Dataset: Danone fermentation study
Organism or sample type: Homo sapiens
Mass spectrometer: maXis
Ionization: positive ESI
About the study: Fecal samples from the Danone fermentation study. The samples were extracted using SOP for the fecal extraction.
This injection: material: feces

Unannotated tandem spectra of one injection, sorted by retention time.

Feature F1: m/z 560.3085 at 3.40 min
#m/z	intensidade
89.0581	0.25
133.0848	0.23
137.1017	0.04
177.1131	0.09
179.1090	0.06
181.0518	0.06
188.1033	0.07
190.1155	0.06
197.0145	0.04
221.1363	0.08
337.0972	0.05
482.2206	0.06
533.7329	0.05
539.6572	0.05
549.3177	0.16
549.8282	0.12
557.3052	0.06
557.8066	0.06
557.8398	0.07
558.1456	0.05
558.3279	0.06
560.3116	1.00

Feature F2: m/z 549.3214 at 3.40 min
#m/z	intensidade
133.0862	0.12
144.0768	0.02
210.1157	0.05
232.1228	0.03
233.0769	0.12
235.0683	0.03
243.1502	0.02
254.1330	0.02
266.1671	0.02
267.0514	0.02
337.1045	1.00
338.1078	0.16
339.1092	0.04
526.9881	0.03
549.3163	0.02

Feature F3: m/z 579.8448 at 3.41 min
#m/z	intensidade
89.0595	0.50
133.0840	0.78
144.0793	0.13
166.0891	0.24
177.1122	0.50
188.0959	0.17
233.0715	0.13
254.1435	0.24
337.1046	0.39
342.1856	0.14
365.1299	0.25
408.6537	0.17
483.2974	0.13
568.8508	0.15
569.3172	0.17
569.3532	0.35
571.3306	0.95
571.7848	0.14
571.8330	0.32
572.3325	0.16
577.3661	0.35
579.8422	1.00

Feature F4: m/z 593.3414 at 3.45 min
#m/z	intensidade
89.0583	0.61
133.0840	0.64
144.0769	0.19
166.0871	0.14
177.1109	0.36
188.1019	0.34
210.1151	0.25
221.1376	0.26
232.1302	0.26
254.1435	0.20
283.1701	0.20
285.1609	0.25
307.1729	0.14
337.1052	0.13
343.1686	0.19
344.1725	0.43
345.1812	0.20
365.1354	0.15
468.2549	0.20
470.2620	0.20
591.3167	0.57
593.3361	1.00

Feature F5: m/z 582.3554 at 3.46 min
#m/z	intensidade
80.0551	0.20
89.0575	1.00
111.0716	0.14
124.0781	0.29
131.0689	0.11
133.0857	0.90
134.0879	0.14
155.0995	0.30
164.1060	0.13
177.1138	0.79
190.1169	0.16
199.1253	0.33
221.1382	0.45
243.1539	0.28
265.1376	0.16
267.1580	0.20
337.1018	0.17
338.1110	0.14
579.3157	0.11
580.3540	0.17
580.3806	0.12
582.3555	0.20

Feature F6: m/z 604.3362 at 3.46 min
#m/z	intensidade
89.0566	0.17
131.0796	0.04
133.0836	0.16
144.0737	0.08
159.1174	0.04
267.0495	0.05
273.1666	0.04
289.1025	0.14
291.1600	0.07
337.1138	0.07
338.1086	0.07
345.1353	0.04
464.2203	0.05
536.7519	0.05
593.3522	0.09
593.3893	0.05
593.8319	0.04
601.3340	0.07
601.3604	0.07
601.8575	0.14
602.3673	0.15
604.3374	1.00

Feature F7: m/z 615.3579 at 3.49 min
#m/z	intensidade
83.0470	0.21
89.0583	1.00
131.0711	0.19
133.0850	0.33
134.0909	0.19
144.0757	0.21
149.0615	0.15
177.1115	0.62
178.1147	0.15
188.0998	0.16
190.0857	0.19
210.1158	0.16
221.1334	0.18
276.1516	0.29
312.2090	0.19
337.0977	0.23
355.1643	0.15
492.2493	0.22
611.8246	0.16
613.2281	0.19
613.3366	0.29
615.3561	0.43

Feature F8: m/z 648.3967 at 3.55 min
#m/z	intensidade
87.0420	0.03
89.0581	0.05
133.0642	0.03
133.0856	0.10
149.0589	0.07
177.1124	0.06
196.1266	0.02
221.1365	0.04
235.1584	0.02
243.1517	0.03
265.1642	0.03
287.1508	0.02
309.1360	0.02
315.1215	0.03
337.1059	1.00
338.1066	0.19
375.1271	0.02
646.3845	0.02

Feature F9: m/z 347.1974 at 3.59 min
#m/z	intensidade
105.0315	0.06
107.0316	0.06
117.9667	0.06
126.0905	0.13
134.0949	0.13
149.0573	0.12
150.0904	0.06
162.0939	0.15
163.1225	0.08
183.1180	0.07
199.0730	0.06
204.0977	0.12
222.1121	1.00
223.1202	0.13
227.0823	0.06
257.0627	0.09
300.1922	0.08
301.1185	0.12
303.1339	0.07
326.1518	0.07
329.1822	0.07
337.1242	0.08

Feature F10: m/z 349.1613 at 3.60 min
#m/z	intensidade
105.0299	0.07
126.0872	0.04
139.0670	0.04
153.0884	0.05
163.0321	0.07
163.0972	0.07
182.1162	0.05
205.0781	0.08
222.1135	0.24
244.1449	0.04
255.1099	0.06
264.1266	0.05
265.2409	0.06
272.1068	0.06
283.1112	0.08
292.0723	0.05
313.2315	0.04
315.1491	0.04
342.1619	0.06
342.8804	0.04
347.1866	0.21
349.1597	1.00

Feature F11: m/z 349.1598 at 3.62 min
#m/z	intensidade
85.0636	0.46
123.0862	0.62
149.0458	0.53
151.0977	0.69
162.0712	0.44
166.0899	0.60
206.0550	0.53
213.1208	0.54
218.1190	0.51
222.1137	0.49
256.1521	0.46
262.1061	0.49
267.0530	0.53
269.1310	0.62
287.0934	0.50
303.1813	0.57
308.6772	0.49
311.2019	0.47
312.1897	0.75
347.1123	0.59
347.1744	0.53
347.1979	1.00

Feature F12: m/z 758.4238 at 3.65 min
#m/z	intensidade
79.0513	0.23
81.0317	0.30
121.1031	0.20
129.0700	0.24
131.0820	0.20
143.0861	0.20
149.0934	0.16
168.1040	0.16
169.0945	0.13
173.1296	0.13
189.7878	0.14
195.1003	0.14
209.1215	0.20
289.1741	0.15
315.1873	0.14
334.9626	0.14
430.3246	0.14
656.4078	0.14
747.9379	0.17
755.9583	0.25
756.3617	0.17
758.4325	1.00
